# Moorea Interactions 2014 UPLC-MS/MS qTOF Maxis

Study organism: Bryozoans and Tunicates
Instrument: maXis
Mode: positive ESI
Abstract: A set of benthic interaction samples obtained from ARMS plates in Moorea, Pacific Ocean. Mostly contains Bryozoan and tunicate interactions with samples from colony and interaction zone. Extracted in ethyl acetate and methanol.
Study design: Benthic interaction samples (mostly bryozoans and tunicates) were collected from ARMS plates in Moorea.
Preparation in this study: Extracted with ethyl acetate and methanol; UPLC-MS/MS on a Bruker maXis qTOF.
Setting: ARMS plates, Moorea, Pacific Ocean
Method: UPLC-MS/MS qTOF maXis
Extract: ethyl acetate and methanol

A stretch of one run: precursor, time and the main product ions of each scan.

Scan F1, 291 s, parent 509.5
MZ 509.5 INT 100
MZ 506.0 INT 27
MZ 476.1 INT 28
MZ 473.5 INT 35
MZ 427.8 INT 23
MZ 397.4 INT 23
MZ 389.2 INT 25
MZ 383.9 INT 26
MZ 359.8 INT 26
MZ 313.1 INT 28

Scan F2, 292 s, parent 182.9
MZ 176.7 INT 44
MZ 173.2 INT 59
MZ 163.7 INT 51
MZ 124.8 INT 100
MZ 121.4 INT 61
MZ 120.8 INT 57
MZ 115.8 INT 65
MZ 98.8 INT 46
MZ 97.8 INT 43
MZ 92.8 INT 44

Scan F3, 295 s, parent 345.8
MZ 330.9 INT 28
MZ 294.6 INT 24
MZ 283.8 INT 100
MZ 282.4 INT 22
MZ 278.5 INT 28
MZ 264.5 INT 22
MZ 219.7 INT 23
MZ 194.8 INT 27
MZ 131.9 INT 20
MZ 130.9 INT 22

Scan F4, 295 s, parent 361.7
MZ 361.7 INT 28
MZ 322.7 INT 29
MZ 320.7 INT 28
MZ 299.8 INT 100
MZ 297.4 INT 30
MZ 242.5 INT 30
MZ 213.8 INT 29
MZ 182.6 INT 35
MZ 145.9 INT 26
MZ 98.6 INT 31

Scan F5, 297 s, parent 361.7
MZ 361.7 INT 88
MZ 340.8 INT 49
MZ 320.7 INT 53
MZ 313.8 INT 79
MZ 300.8 INT 48
MZ 299.8 INT 100
MZ 276.7 INT 51
MZ 270.9 INT 96
MZ 269.8 INT 92
MZ 255.9 INT 85

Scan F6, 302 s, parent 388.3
MZ 366.3 INT 49
MZ 359.7 INT 50
MZ 348.6 INT 79
MZ 328.3 INT 90
MZ 294.5 INT 48
MZ 287.4 INT 51
MZ 261.0 INT 55
MZ 195.1 INT 49
MZ 148.8 INT 100
MZ 115.9 INT 53

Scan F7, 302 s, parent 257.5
MZ 255.8 INT 66
MZ 238.6 INT 49
MZ 234.6 INT 100
MZ 233.3 INT 56
MZ 224.6 INT 52
MZ 201.6 INT 50
MZ 141.8 INT 53
MZ 135.8 INT 48
MZ 112.9 INT 59
MZ 74.9 INT 46

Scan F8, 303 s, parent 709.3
MZ 557.3 INT 25
MZ 496.0 INT 35
MZ 437.5 INT 25
MZ 437.5 INT 27
MZ 436.5 INT 100
MZ 432.5 INT 27
MZ 379.8 INT 39
MZ 313.8 INT 27
MZ 274.5 INT 25
MZ 174.7 INT 37

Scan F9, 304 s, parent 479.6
MZ 399.3 INT 36
MZ 390.8 INT 42
MZ 361.4 INT 31
MZ 343.6 INT 36
MZ 336.7 INT 100
MZ 232.6 INT 37
MZ 147.9 INT 31
MZ 134.9 INT 35
MZ 120.9 INT 33
MZ 48.3 INT 36

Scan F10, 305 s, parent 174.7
MZ 174.7 INT 33
MZ 174.7 INT 74
MZ 156.7 INT 100
MZ 143.8 INT 34
MZ 140.7 INT 41
MZ 138.7 INT 46
MZ 133.8 INT 35
MZ 106.8 INT 34
MZ 106.6 INT 34
MZ 104.8 INT 41

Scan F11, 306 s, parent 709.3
MZ 565.9 INT 14
MZ 523.1 INT 15
MZ 507.0 INT 19
MZ 437.5 INT 16
MZ 436.5 INT 32
MZ 436.5 INT 100
MZ 308.7 INT 16
MZ 245.5 INT 17
MZ 243.7 INT 19
MZ 236.3 INT 14

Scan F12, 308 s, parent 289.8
MZ 287.8 INT 33
MZ 270.9 INT 14
MZ 242.9 INT 20
MZ 241.9 INT 100
MZ 201.6 INT 14
MZ 194.0 INT 14
MZ 117.9 INT 13
MZ 106.9 INT 14
MZ 105.9 INT 20
MZ 46.5 INT 13

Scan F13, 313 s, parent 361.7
MZ 361.7 INT 48
MZ 330.9 INT 20
MZ 329.8 INT 22
MZ 320.9 INT 19
MZ 300.8 INT 23
MZ 299.8 INT 100
MZ 269.8 INT 31
MZ 255.9 INT 41
MZ 236.5 INT 19
MZ 66.9 INT 19

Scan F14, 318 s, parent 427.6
MZ 427.6 INT 100
MZ 387.6 INT 13
MZ 366.3 INT 14
MZ 352.3 INT 14
MZ 346.3 INT 13
MZ 299.4 INT 13
MZ 252.5 INT 13
MZ 222.6 INT 13
MZ 210.2 INT 15
MZ 184.9 INT 13

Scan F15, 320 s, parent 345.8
MZ 345.8 INT 39
MZ 327.8 INT 30
MZ 297.8 INT 37
MZ 283.8 INT 100
MZ 239.8 INT 27
MZ 224.5 INT 28
MZ 211.7 INT 36
MZ 130.9 INT 28
MZ 89.1 INT 31
MZ 75.5 INT 30

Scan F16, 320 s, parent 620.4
MZ 620.4 INT 100
MZ 617.4 INT 25
MZ 485.5 INT 31
MZ 436.5 INT 40
MZ 398.2 INT 28
MZ 367.7 INT 23
MZ 318.6 INT 23
MZ 298.6 INT 25
MZ 270.5 INT 26
MZ 145.8 INT 30

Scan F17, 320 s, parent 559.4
MZ 559.5 INT 50
MZ 420.3 INT 42
MZ 367.1 INT 38
MZ 320.6 INT 39
MZ 280.5 INT 39
MZ 272.7 INT 41
MZ 233.8 INT 45
MZ 220.6 INT 46
MZ 185.8 INT 46
MZ 183.8 INT 100

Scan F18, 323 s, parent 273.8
MZ 256.8 INT 42
MZ 254.8 INT 41
MZ 234.6 INT 46
MZ 230.6 INT 42
MZ 215.5 INT 46
MZ 212.6 INT 41
MZ 198.6 INT 100
MZ 167.3 INT 52
MZ 103.9 INT 43
MZ 58.7 INT 43

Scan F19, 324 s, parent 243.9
MZ 239.5 INT 92
MZ 203.6 INT 100
MZ 177.6 INT 58
MZ 167.2 INT 55
MZ 155.8 INT 56
MZ 138.7 INT 58
MZ 130.8 INT 56
MZ 122.8 INT 64
MZ 104.9 INT 58
MZ 52.2 INT 54

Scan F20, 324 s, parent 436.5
MZ 436.5 INT 100
MZ 434.6 INT 12
MZ 416.2 INT 12
MZ 378.3 INT 16
MZ 344.6 INT 10
MZ 332.3 INT 10
MZ 329.8 INT 11
MZ 321.3 INT 10
MZ 320.6 INT 12
MZ 267.2 INT 11

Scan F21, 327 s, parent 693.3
MZ 693.3 INT 100
MZ 676.3 INT 21
MZ 576.4 INT 51
MZ 460.1 INT 21
MZ 453.4 INT 31
MZ 437.5 INT 24
MZ 436.5 INT 21
MZ 364.6 INT 20
MZ 250.7 INT 35
MZ 99.9 INT 33

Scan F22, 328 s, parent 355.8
MZ 355.8 INT 100
MZ 353.8 INT 43
MZ 353.8 INT 76
MZ 338.8 INT 39
MZ 308.4 INT 39
MZ 265.6 INT 43
MZ 259.5 INT 38
MZ 191.7 INT 45
MZ 166.8 INT 37
MZ 97.9 INT 41

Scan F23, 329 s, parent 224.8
MZ 224.8 INT 42
MZ 192.6 INT 38
MZ 185.1 INT 56
MZ 174.7 INT 97
MZ 156.7 INT 69
MZ 155.8 INT 45
MZ 154.9 INT 49
MZ 147.7 INT 36
MZ 138.7 INT 100
MZ 100.2 INT 37

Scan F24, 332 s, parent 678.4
MZ 678.4 INT 100
MZ 526.6 INT 16
MZ 511.3 INT 15
MZ 506.3 INT 16
MZ 446.2 INT 16
MZ 437.5 INT 22
MZ 436.5 INT 26
MZ 413.4 INT 15
MZ 290.7 INT 17
MZ 63.8 INT 20

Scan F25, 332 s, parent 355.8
MZ 355.8 INT 100
MZ 353.8 INT 40
MZ 352.5 INT 25
MZ 337.8 INT 22
MZ 260.8 INT 21
MZ 230.6 INT 21
MZ 226.7 INT 25
MZ 212.8 INT 19
MZ 164.9 INT 19
MZ 122.6 INT 24

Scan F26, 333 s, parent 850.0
MZ 644.7 INT 7
MZ 631.8 INT 7
MZ 614.8 INT 9
MZ 438.5 INT 11
MZ 437.5 INT 14
MZ 436.5 INT 100
MZ 436.3 INT 8
MZ 338.1 INT 8
MZ 222.8 INT 6
MZ 132.9 INT 7

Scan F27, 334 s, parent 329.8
MZ 329.8 INT 100
MZ 311.8 INT 60
MZ 306.6 INT 40
MZ 300.4 INT 47
MZ 276.5 INT 41
MZ 271.6 INT 40
MZ 258.1 INT 42
MZ 129.9 INT 45
MZ 105.9 INT 39
MZ 95.2 INT 40

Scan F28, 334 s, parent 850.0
MZ 773.9 INT 14
MZ 665.3 INT 11
MZ 661.7 INT 11
MZ 607.8 INT 11
MZ 578.2 INT 10
MZ 438.5 INT 11
MZ 437.5 INT 43
MZ 436.5 INT 100
MZ 346.1 INT 11
MZ 65.4 INT 12

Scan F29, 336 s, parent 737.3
MZ 628.5 INT 10
MZ 608.7 INT 12
MZ 478.5 INT 10
MZ 437.5 INT 23
MZ 436.5 INT 100
MZ 408.1 INT 11
MZ 367.1 INT 13
MZ 360.7 INT 12
MZ 216.8 INT 11
MZ 103.9 INT 10

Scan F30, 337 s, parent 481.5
MZ 401.7 INT 16
MZ 401.2 INT 17
MZ 395.7 INT 15
MZ 192.8 INT 16
MZ 184.8 INT 24
MZ 183.8 INT 100
MZ 124.8 INT 33
MZ 108.9 INT 16
MZ 103.9 INT 40
MZ 79.0 INT 18

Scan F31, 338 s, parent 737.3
MZ 697.6 INT 10
MZ 641.7 INT 12
MZ 615.8 INT 12
MZ 583.8 INT 12
MZ 437.5 INT 10
MZ 436.5 INT 100
MZ 435.0 INT 10
MZ 309.6 INT 13
MZ 299.5 INT 13
MZ 234.6 INT 12

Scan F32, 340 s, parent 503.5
MZ 444.5 INT 100
MZ 437.5 INT 35
MZ 418.4 INT 34
MZ 354.1 INT 41
MZ 344.8 INT 35
MZ 180.7 INT 35
MZ 146.7 INT 45
MZ 139.8 INT 35
MZ 130.6 INT 37
MZ 103.9 INT 52

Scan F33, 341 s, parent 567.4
MZ 520.3 INT 22
MZ 442.1 INT 14
MZ 412.7 INT 16
MZ 349.9 INT 13
MZ 338.8 INT 14
MZ 225.7 INT 13
MZ 183.8 INT 100
MZ 80.7 INT 14
MZ 75.4 INT 13
MZ 50.8 INT 15

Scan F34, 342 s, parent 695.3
MZ 695.3 INT 41
MZ 692.3 INT 56
MZ 578.5 INT 40
MZ 550.9 INT 50
MZ 453.4 INT 44
MZ 436.5 INT 100
MZ 389.2 INT 47
MZ 336.6 INT 43
MZ 285.6 INT 45
MZ 115.9 INT 50

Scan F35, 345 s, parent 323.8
MZ 313.4 INT 51
MZ 296.9 INT 46
MZ 263.0 INT 41
MZ 261.5 INT 46
MZ 256.3 INT 41
MZ 236.5 INT 51
MZ 184.6 INT 43
MZ 178.9 INT 47
MZ 145.9 INT 40
MZ 138.3 INT 100

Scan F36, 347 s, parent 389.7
MZ 389.7 INT 83
MZ 371.7 INT 19
MZ 328.8 INT 12
MZ 327.8 INT 43
MZ 284.8 INT 33
MZ 283.8 INT 100
MZ 270.7 INT 12
MZ 204.2 INT 12
MZ 131.9 INT 15
MZ 101.9 INT 14

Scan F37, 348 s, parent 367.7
MZ 367.7 INT 100
MZ 350.3 INT 17
MZ 306.4 INT 26
MZ 284.0 INT 21
MZ 280.7 INT 20
MZ 263.5 INT 19
MZ 240.7 INT 18
MZ 186.8 INT 21
MZ 174.8 INT 18
MZ 150.8 INT 17

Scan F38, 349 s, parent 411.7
MZ 411.7 INT 100
MZ 342.5 INT 8
MZ 325.8 INT 7
MZ 274.4 INT 9
MZ 265.4 INT 10
MZ 241.9 INT 7
MZ 226.2 INT 9
MZ 226.1 INT 8
MZ 118.9 INT 11
MZ 98.7 INT 8

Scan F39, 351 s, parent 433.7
MZ 433.7 INT 49
MZ 371.7 INT 73
MZ 360.3 INT 34
MZ 354.3 INT 31
MZ 327.8 INT 100
MZ 301.5 INT 38
MZ 283.8 INT 41
MZ 278.2 INT 31
MZ 181.8 INT 41
MZ 108.9 INT 33

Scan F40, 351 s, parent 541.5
MZ 537.5 INT 13
MZ 437.5 INT 8
MZ 408.6 INT 8
MZ 395.3 INT 8
MZ 385.7 INT 8
MZ 367.9 INT 8
MZ 329.9 INT 10
MZ 183.8 INT 100
MZ 124.8 INT 9
MZ 103.9 INT 13

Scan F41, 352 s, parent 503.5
MZ 444.5 INT 100
MZ 442.5 INT 39
MZ 329.4 INT 29
MZ 315.4 INT 29
MZ 298.8 INT 31
MZ 265.7 INT 33
MZ 183.8 INT 29
MZ 157.9 INT 31
MZ 146.7 INT 37
MZ 103.9 INT 47

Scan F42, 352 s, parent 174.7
MZ 174.8 INT 41
MZ 174.7 INT 66
MZ 172.8 INT 33
MZ 157.9 INT 33
MZ 156.7 INT 100
MZ 141.8 INT 36
MZ 138.7 INT 65
MZ 130.8 INT 32
MZ 122.8 INT 36
MZ 116.7 INT 42

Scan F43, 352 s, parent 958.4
MZ 851.2 INT 48
MZ 828.5 INT 52
MZ 795.8 INT 48
MZ 700.6 INT 41
MZ 676.3 INT 44
MZ 475.3 INT 46
MZ 436.6 INT 48
MZ 250.9 INT 50
MZ 214.8 INT 41
MZ 103.9 INT 100

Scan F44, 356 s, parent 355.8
MZ 355.8 INT 100
MZ 337.8 INT 49
MZ 269.5 INT 34
MZ 212.6 INT 29
MZ 206.7 INT 30
MZ 183.8 INT 28
MZ 166.3 INT 29
MZ 148.8 INT 28
MZ 111.8 INT 28
MZ 101.9 INT 28

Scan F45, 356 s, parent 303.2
MZ 279.0 INT 77
MZ 243.0 INT 66
MZ 183.8 INT 86
MZ 167.3 INT 64
MZ 166.3 INT 66
MZ 157.3 INT 72
MZ 154.7 INT 64
MZ 149.3 INT 87
MZ 142.3 INT 69
MZ 138.3 INT 100

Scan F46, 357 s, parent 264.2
MZ 253.0 INT 69
MZ 199.6 INT 54
MZ 162.7 INT 48
MZ 151.3 INT 60
MZ 148.3 INT 53
MZ 138.3 INT 100
MZ 130.8 INT 67
MZ 129.3 INT 53
MZ 120.3 INT 57
MZ 112.8 INT 57

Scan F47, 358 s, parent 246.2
MZ 183.8 INT 61
MZ 161.8 INT 50
MZ 147.3 INT 46
MZ 138.3 INT 100
MZ 134.9 INT 56
MZ 133.3 INT 45
MZ 123.8 INT 46
MZ 111.3 INT 47
MZ 103.9 INT 59
MZ 45.4 INT 44

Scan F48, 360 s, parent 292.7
MZ 289.7 INT 71
MZ 196.8 INT 54
MZ 192.8 INT 55
MZ 184.8 INT 54
MZ 148.3 INT 53
MZ 136.8 INT 60
MZ 120.3 INT 52
MZ 103.9 INT 100
MZ 83.4 INT 54
MZ 65.4 INT 56

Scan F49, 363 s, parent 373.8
MZ 373.8 INT 39
MZ 323.8 INT 20
MZ 312.8 INT 23
MZ 311.8 INT 100
MZ 296.6 INT 17
MZ 218.7 INT 15
MZ 172.2 INT 16
MZ 140.9 INT 15
MZ 132.9 INT 16
MZ 124.9 INT 15

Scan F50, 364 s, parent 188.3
MZ 169.8 INT 31
MZ 164.8 INT 100
MZ 157.0 INT 35
MZ 156.3 INT 39
MZ 148.3 INT 35
MZ 146.8 INT 39
MZ 145.7 INT 40
MZ 132.9 INT 34
MZ 128.9 INT 32
MZ 49.9 INT 32

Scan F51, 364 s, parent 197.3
MZ 176.8 INT 100
MZ 176.7 INT 42
MZ 171.8 INT 59
MZ 164.8 INT 74
MZ 155.8 INT 46
MZ 146.8 INT 50
MZ 140.7 INT 79
MZ 138.7 INT 50
MZ 137.9 INT 58
MZ 106.8 INT 80

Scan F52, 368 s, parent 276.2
MZ 261.5 INT 43
MZ 234.6 INT 58
MZ 233.1 INT 46
MZ 222.6 INT 43
MZ 210.6 INT 44
MZ 192.7 INT 40
MZ 183.8 INT 100
MZ 180.7 INT 49
MZ 138.3 INT 52
MZ 112.8 INT 78

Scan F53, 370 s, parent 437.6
MZ 437.5 INT 25
MZ 312.8 INT 35
MZ 304.6 INT 15
MZ 302.6 INT 20
MZ 292.6 INT 14
MZ 266.9 INT 32
MZ 265.9 INT 100
MZ 224.8 INT 14
MZ 186.2 INT 17
MZ 176.8 INT 14

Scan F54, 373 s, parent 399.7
MZ 399.7 INT 40
MZ 397.7 INT 47
MZ 338.8 INT 27
MZ 337.8 INT 100
MZ 335.8 INT 39
MZ 280.2 INT 25
MZ 273.5 INT 24
MZ 264.1 INT 24
MZ 167.8 INT 23
MZ 162.5 INT 27

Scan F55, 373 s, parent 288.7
MZ 285.9 INT 100
MZ 239.7 INT 96
MZ 228.6 INT 45
MZ 183.8 INT 61
MZ 157.3 INT 69
MZ 138.3 INT 79
MZ 129.3 INT 68
MZ 115.2 INT 43
MZ 112.8 INT 67
MZ 111.3 INT 51

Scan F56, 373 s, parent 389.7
MZ 389.7 INT 40
MZ 372.7 INT 29
MZ 372.7 INT 29
MZ 366.8 INT 39
MZ 341.8 INT 31
MZ 297.8 INT 100
MZ 265.6 INT 35
MZ 206.7 INT 32
MZ 202.7 INT 30
MZ 103.9 INT 29

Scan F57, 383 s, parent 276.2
MZ 246.7 INT 26
MZ 221.6 INT 27
MZ 183.8 INT 56
MZ 157.8 INT 30
MZ 157.3 INT 59
MZ 149.3 INT 27
MZ 148.3 INT 51
MZ 147.3 INT 28
MZ 138.3 INT 100
MZ 129.3 INT 38

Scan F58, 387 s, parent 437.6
MZ 363.7 INT 17
MZ 326.6 INT 8
MZ 295.0 INT 8
MZ 284.8 INT 23
MZ 283.8 INT 59
MZ 266.9 INT 53
MZ 265.9 INT 100
MZ 154.8 INT 23
MZ 139.8 INT 12
MZ 108.9 INT 12

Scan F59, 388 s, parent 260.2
MZ 239.7 INT 33
MZ 234.6 INT 37
MZ 199.8 INT 33
MZ 183.8 INT 43
MZ 157.3 INT 32
MZ 138.3 INT 100
MZ 136.7 INT 37
MZ 136.7 INT 65
MZ 118.7 INT 33
MZ 112.8 INT 39

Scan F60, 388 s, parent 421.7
MZ 421.7 INT 100
MZ 421.6 INT 14
MZ 358.0 INT 14
MZ 354.4 INT 13
MZ 329.6 INT 15
MZ 325.8 INT 15
MZ 265.7 INT 15
MZ 240.5 INT 15
MZ 134.3 INT 19
MZ 103.9 INT 21
